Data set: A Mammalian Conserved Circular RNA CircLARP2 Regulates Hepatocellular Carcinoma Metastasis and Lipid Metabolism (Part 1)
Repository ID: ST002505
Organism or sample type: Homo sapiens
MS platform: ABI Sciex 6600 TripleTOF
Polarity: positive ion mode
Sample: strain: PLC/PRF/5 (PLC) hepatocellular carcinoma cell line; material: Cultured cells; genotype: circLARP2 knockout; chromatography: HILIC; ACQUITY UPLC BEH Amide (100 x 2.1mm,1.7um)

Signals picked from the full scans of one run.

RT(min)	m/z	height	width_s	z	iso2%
12.04	630.617	3.3e6	8	1	-
12.04	681.580	2.8e6	10	1	-
12.04	1116.777	1.9e6	7	-	-
12.05	738.623	1.2e7	7	1	12
12.05	575.537	3.9e6	10	1	-
12.05	688.550	2.0e6	8	1	-
12.05	1594.212	1.9e6	10	1	-
12.05	917.681	1.8e6	8	-	-
12.05	1320.858	1.6e6	7	-	-
12.07	796.583	1.4e7	6	1	-
12.07	874.665	1.1e7	8	1	-
12.07	574.555	9.0e6	5	1	-
12.07	756.633	8.1e6	7	1	-
12.07	890.662	7.2e6	8	1	-
12.07	1485.948	6.7e6	6	1	36
12.07	655.565	4.8e6	6	1	-
12.07	823.602	4.6e6	11	-	-
12.07	600.570	4.5e6	5	1	-
12.07	785.622	4.4e6	5	-	-
12.07	703.574	2.6e6	21	-	-
12.07	592.565	2.4e6	8	-	-
12.07	1513.981	1.8e6	5	1	-
12.07	1526.147	1.7e6	13	1	-
12.07	644.568	1.6e6	7	-	-
12.08	1490.905	1.1e7	6	1	36
12.08	1450.911	4.4e6	6	1	48
12.08	555.491	1.8e6	7	-	-
12.09	1333.831	5.0e6	7	1	35
12.09	819.286	1.7e6	5	-	-
12.10	1311.849	8.3e6	7	1	29
12.10	958.717	6.7e6	7	1	-
12.10	826.660	4.0e6	9	-	-
12.10	940.707	3.9e6	5	1	-
12.12	616.601	3.7e6	7	1	-
12.12	870.633	3.7e6	8	1	-
12.13	790.656	6.2e6	8	1	18
12.13	818.641	4.7e6	8	1	-
12.13	628.601	3.6e6	8	1	-
12.13	666.638	2.7e6	7	1	-
12.13	1248.836	1.6e6	6	-	-
